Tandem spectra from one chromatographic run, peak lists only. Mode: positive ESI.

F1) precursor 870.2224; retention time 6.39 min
545.1072  100, 273.0753  95, 257.0442  70, 243.0649  40, 275.0548  40, 473.1228  22, 191.0700  22, 546.1106  21, 527.0950  18, 255.0648  16, 445.1275  16, 489.1180  14, 217.0495  13, 283.0593  12, 271.0596  12, 199.1327  12, 219.0649  12, 471.1067  11

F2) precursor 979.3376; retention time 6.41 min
543.1517  100, 507.1303  99, 525.1411  84, 544.1550  17, 508.1338  17, 526.1443  13

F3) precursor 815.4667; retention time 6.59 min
365.2078  100, 413.2289  57, 177.0519  45, 425.2289  38, 506.1226  31, 507.1282  31, 273.1822  16, 366.2113  15, 524.1341  11, 414.2324  9, 508.1354  9, 525.1396  8, 463.1046  5, 426.2321  5, 780.1685  5, 779.1769  5, 797.1755  4, 478.1286  3

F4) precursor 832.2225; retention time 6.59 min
506.1225  100, 507.1290  84, 524.1329  44, 778.1881  29, 525.1401  27, 508.1364  19, 796.1963  17, 814.2070  13, 523.1248  13, 522.1181  11, 813.2031  9, 763.1647  9, 779.1921  8, 526.1467  8, 492.1053  8, 832.2192  7, 795.1901  7, 480.1459  6

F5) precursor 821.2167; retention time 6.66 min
507.1302  100, 768.1677  82, 680.1884  42, 786.1791  39, 506.1228  31, 769.1711  26, 508.1348  25, 217.0492  22, 261.0389  20, 724.1806  19, 233.0441  17, 546.1543  17, 205.0493  14, 706.1693  13, 787.1866  13, 652.1951  12, 525.1421  12, 681.1945  11

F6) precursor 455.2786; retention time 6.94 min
455.2720  100, 69.0699  76, 107.0854  55, 163.1479  54, 83.0854  45, 111.0803  44, 121.1010  43, 95.0854  42, 81.0698  41, 99.0803  40, 409.2721  35, 93.0698  33, 123.1166  31, 177.0910  29, 57.0701  26, 109.1011  25, 437.2567  23, 89.0596  23

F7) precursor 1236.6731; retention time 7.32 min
412.1783  100, 793.4064  82, 749.3800  59, 394.1674  48, 435.1942  39, 837.4321  30, 794.4097  15, 750.3830  11, 413.1815  10, 430.1889  9, 838.4346  6, 681.3185  5, 456.2043  5, 436.1971  4, 201.1633  4, 395.1710  4, 230.0329  4, 438.1945  3

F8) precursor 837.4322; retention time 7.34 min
412.1786  100, 394.1677  50, 435.1945  43, 793.4069  30, 749.3804  26, 413.1817  15, 794.4091  11, 430.1894  9, 750.3841  9, 201.1635  7, 436.1978  7, 395.1714  7, 837.4301  6, 230.0334  6, 456.2039  5, 107.0855  4, 105.0697  3, 479.2228  3

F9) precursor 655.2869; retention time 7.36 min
365.2078  100, 177.0519  58, 655.2856  13, 366.2112  11, 284.1377  6, 316.1273  5, 218.0785  2, 178.0554  2

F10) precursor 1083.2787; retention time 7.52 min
524.1328  100, 542.1432  45, 509.1096  34, 523.1252  20, 525.1365  16, 541.1362  15, 543.1470  7, 510.1130  5, 506.1228  5, 527.1198  3, 496.1377  3, 507.1282  3

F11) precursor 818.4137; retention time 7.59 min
419.1750  100, 621.3097  19, 420.1792  13, 577.2841  9, 622.3130  5, 578.2867  2

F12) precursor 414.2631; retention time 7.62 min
215.1792  100, 414.2605  72, 214.1071  57, 119.0854  38, 271.2052  37, 69.0699  34, 159.1166  32, 215.1104  32, 121.1010  30, 161.1322  30, 182.1172  29, 188.0551  29, 196.0966  29, 210.1124  27, 396.2499  27, 95.0854  26, 81.0698  24, 395.2814  23

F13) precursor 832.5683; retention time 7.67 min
507.2708  100, 184.0732  22, 508.2745  18, 537.3039  3, 86.0964  2

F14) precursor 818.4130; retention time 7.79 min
419.1751  100, 621.3097  21, 420.1792  12, 577.2843  10, 622.3127  5, 184.0733  2, 578.2857  2

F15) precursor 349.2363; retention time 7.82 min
349.2397  100, 95.0490  76, 109.1010  60, 331.2261  54, 81.0698  53, 221.1168  44, 123.0439  42, 313.2156  40, 95.0854  33, 141.0544  29, 121.1010  24, 107.0854  23, 209.1896  23, 295.2054  21, 69.0699  20, 191.1791  19, 185.0962  19, 99.0804  18

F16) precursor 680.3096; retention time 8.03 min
465.1312  100, 609.2606  86, 680.3038  40, 412.1561  38, 438.1438  28, 637.2919  26, 344.1979  19, 610.2635  18, 364.0718  15, 421.1413  14, 466.1344  14, 440.1879  12, 448.1269  10, 483.2067  10, 442.2033  10, 288.0524  10, 336.0753  9, 447.1181  9

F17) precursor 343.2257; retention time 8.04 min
343.2225  100, 109.1011  59, 95.0490  13, 123.0439  13, 145.1010  9, 189.1635  9, 155.0702  9, 67.0543  9, 147.1166  8, 62.9819  8, 107.0854  8, 187.1480  8, 81.0698  7, 325.2151  7, 311.2003  6, 301.1793  6, 261.1480  6, 293.1895  6

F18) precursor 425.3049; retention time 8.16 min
69.0698  100, 425.3014  56, 407.2934  49, 83.0854  32, 189.0906  20, 57.0701  18, 283.1688  16, 81.0698  14, 95.0853  12, 125.1322  12, 231.1376  11, 107.0853  11, 408.2971  10, 93.0697  10, 326.2682  10, 123.1165  9, 301.1791  9, 109.1010  8

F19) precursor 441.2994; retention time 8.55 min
69.0699  100, 441.2949  67, 315.2310  62, 85.0647  52, 201.1635  41, 83.0854  33, 149.1323  32, 423.2879  29, 95.0854  29, 81.0698  27, 107.0854  23, 109.1011  23, 145.1010  21, 57.0701  19, 400.2473  19, 105.0697  19, 196.0964  19, 203.0708  17

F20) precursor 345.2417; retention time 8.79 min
95.0490  100, 109.1011  96, 123.0438  91, 155.0700  68, 345.2444  63, 295.2048  45, 189.1635  43, 191.1791  43, 135.1166  39, 327.2312  37, 95.0854  33, 313.2155  31, 121.1011  30, 81.0698  29, 107.0853  28, 125.0595  27, 187.1478  23, 289.0983  21

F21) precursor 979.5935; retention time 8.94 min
979.5928  100, 699.3533  42, 537.3024  33, 306.2784  9, 700.3564  8, 817.5406  5, 538.3058  5, 365.1043  5, 421.1303  3, 575.5017  2, 347.0938  2, 307.2819  2, 259.0783  2, 203.0523  2, 818.5442  1, 81.0698  1, 95.0853  1, 576.5049  1

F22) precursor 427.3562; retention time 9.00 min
427.3591  100, 69.0699  60, 95.0854  30, 83.0854  27, 81.0698  25, 109.1010  23, 148.1116  18, 97.1011  17, 367.2617  16, 381.3135  16, 409.3502  15, 107.0853  15, 121.1010  14, 175.1115  14, 147.1165  13, 135.1166  13, 161.1321  13, 349.2518  12

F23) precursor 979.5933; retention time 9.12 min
979.5930  100, 699.3533  41, 537.3025  33, 306.2785  14, 700.3566  8, 817.5401  5, 538.3058  5, 575.5021  4, 307.2816  3, 184.0730  3, 347.0936  2, 81.0698  2, 95.0854  2, 576.5048  1, 339.2884  1, 818.5440  1, 282.2788  1, 109.1010  1

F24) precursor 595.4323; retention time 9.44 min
595.4330  100, 317.2080  51, 194.1174  6, 184.1693  5, 318.2115  5, 114.0548  4, 482.3036  3, 195.1210  2, 95.0854  2, 454.3100  2, 81.0698  2, 157.0969  2, 278.2189  2, 58.0653  2, 468.2892  1, 67.0542  1, 93.0697  1, 440.2943  1

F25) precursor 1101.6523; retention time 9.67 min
1101.6520  100, 845.4102  20, 821.4112  10, 347.0941  6, 509.1470  5, 567.1880  5, 846.4131  4, 521.3080  4, 497.3083  3, 777.5443  3, 822.4151  2, 198.1122  2, 85.0271  2, 97.0269  2, 91.0376  2, 527.1574  2, 683.3571  1, 365.1049  1

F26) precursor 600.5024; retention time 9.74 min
306.2785  100, 600.5095  17, 81.0681  16, 95.0835  16, 307.2825  10, 67.0527  10, 109.0991  9, 324.2888  8, 62.0587  8, 320.2585  6, 121.0990  6, 69.0683  6, 123.1146  5, 93.0679  5, 107.0834  5, 319.2255  5, 83.0836  5, 135.1146  5

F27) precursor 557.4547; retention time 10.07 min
81.0698  100, 95.0854  91, 109.1011  85, 557.4521  78, 67.0543  66, 279.2314  41, 123.1167  40, 329.2105  34, 69.0698  27, 121.1012  25, 276.2682  24, 107.0853  22, 135.1167  20, 93.0699  20, 83.0855  20, 119.0853  20, 147.1167  19, 133.1011  19

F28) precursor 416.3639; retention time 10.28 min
151.0750  100, 416.3638  78, 191.1063  30, 150.0673  28, 152.0825  11, 177.0906  5, 164.0829  5, 205.1218  3, 192.1100  3, 398.2679  3, 122.0724  2

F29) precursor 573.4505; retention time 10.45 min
123.0438  100, 573.4470  76, 81.0697  74, 95.0854  73, 109.1011  63, 121.1010  48, 363.2522  42, 191.1790  40, 107.0855  38, 95.0490  36, 135.1166  33, 313.2153  32, 93.0698  30, 295.2057  24, 119.0855  24, 419.3880  24, 427.2506  23, 67.0543  21

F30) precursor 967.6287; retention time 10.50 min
967.6254  100, 685.3743  45, 523.3237  14, 405.1357  9, 686.3760  8, 347.0939  6, 805.5782  5, 85.0296  4, 339.2889  4, 97.0297  3, 91.0402  3, 81.0710  3, 95.0868  2, 524.3266  2, 243.0831  2, 121.1027  2, 73.0295  2, 109.1027  2

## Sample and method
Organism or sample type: Alternaria
Mass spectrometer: Q Exactive
Time: 3 weeks
Method: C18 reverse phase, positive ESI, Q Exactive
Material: fungal culture extract
Extract: ethyl acetate
Study: Chemical and Genetic Fungal Diversity
Keywords: LCMS, ALTERNARIA
